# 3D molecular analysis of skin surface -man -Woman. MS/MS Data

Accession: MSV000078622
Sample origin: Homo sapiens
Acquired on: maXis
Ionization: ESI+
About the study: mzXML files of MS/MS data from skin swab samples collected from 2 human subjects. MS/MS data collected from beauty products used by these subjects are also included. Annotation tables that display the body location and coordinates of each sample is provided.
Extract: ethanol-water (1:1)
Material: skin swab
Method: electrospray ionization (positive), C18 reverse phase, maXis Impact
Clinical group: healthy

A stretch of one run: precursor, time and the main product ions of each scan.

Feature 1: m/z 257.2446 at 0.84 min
big peaks [20-100%] at m/z 109.1001, 113.1344, 136.9246, 152.0415, 227.1519, 234.0640, 236.9320, 237.2293, 239.1398.

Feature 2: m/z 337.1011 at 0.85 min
mid-size peaks [5-20%] at m/z 91.9731, 115.9588, 169.1927, 220.0094, 236.8950, 237.8302, 273.1273, 289.0730, 303.2003, 311.1815, 314.9707, 319.2806, 321.9821, 322.9792, 325.9728.
big peaks [20-100%] at m/z 337.1049.

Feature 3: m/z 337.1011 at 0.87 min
small peaks [0-5%] at m/z 220.9019.
mid-size peaks [5-20%] at m/z 157.0966, 179.0402, 186.1209, 220.8753, 223.8640, 235.8852, 292.1232, 299.2003, 335.1860, 335.2260, 335.2516.
big peaks [20-100%] at m/z 337.1036.

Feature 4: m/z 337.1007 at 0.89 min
small peaks [0-5%] at m/z 241.0889, 335.1206.
mid-size peaks [5-20%] at m/z 117.9369, 190.8839, 191.0049, 246.9088, 267.0794, 270.1686, 293.1788, 294.8271, 295.2066, 311.1887, 321.9144, 335.1789, 335.2336.
big peaks [20-100%] at m/z 337.1041.

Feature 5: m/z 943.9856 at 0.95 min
mid-size peaks [5-20%] at m/z 743.9638.
big peaks [20-100%] at m/z 376.4435, 391.8120, 598.9205, 631.1094, 760.5421, 896.4884, 916.1534, 943.9983.

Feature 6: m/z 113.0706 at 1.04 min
big peaks [20-100%] at m/z 74.8938, 90.9605, 113.0737.

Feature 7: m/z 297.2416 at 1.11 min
big peaks [20-100%] at m/z 101.0570, 208.9430, 238.0514, 253.0829, 257.2509, 259.1122, 295.2203, 297.2405.

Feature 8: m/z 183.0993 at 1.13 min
mid-size peaks [5-20%] at m/z 115.9503, 118.9441, 161.9633, 168.8718, 180.9575.
big peaks [20-100%] at m/z 97.9657, 124.0820, 140.8981, 141.9582, 155.0329, 168.9081, 183.0988.

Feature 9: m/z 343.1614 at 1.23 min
small peaks [0-5%] at m/z 103.0777, 150.9293, 240.9653.
big peaks [20-100%] at m/z 80.0576, 101.9493, 105.0356, 125.9983, 163.0759, 233.0784, 303.0861, 319.0390.

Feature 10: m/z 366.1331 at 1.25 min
mid-size peaks [5-20%] at m/z 147.1197, 281.0955, 361.7347.
big peaks [20-100%] at m/z 236.9686, 251.1204, 276.9795, 285.7092, 297.1624, 313.6900, 322.2287, 325.8688, 326.9116, 327.2247, 349.0605, 356.4207, 358.3697, 364.4159, 366.1355.

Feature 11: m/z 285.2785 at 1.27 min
big peaks [20-100%] at m/z 83.9486, 137.0573, 184.0226, 211.1033, 225.1046, 229.2112, 233.1300, 233.9573, 239.0689, 250.0365, 251.1519, 266.2505, 269.1292, 272.0627, 274.9527, 283.0777, 283.1800, 285.2790.

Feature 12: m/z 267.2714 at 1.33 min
big peaks [20-100%] at m/z 121.8684, 163.1535, 175.9486, 180.9442, 191.1067, 207.0600, 211.1034, 229.1601, 233.2182, 246.0370, 249.1468, 250.9912, 265.0990, 265.1379, 267.2714.
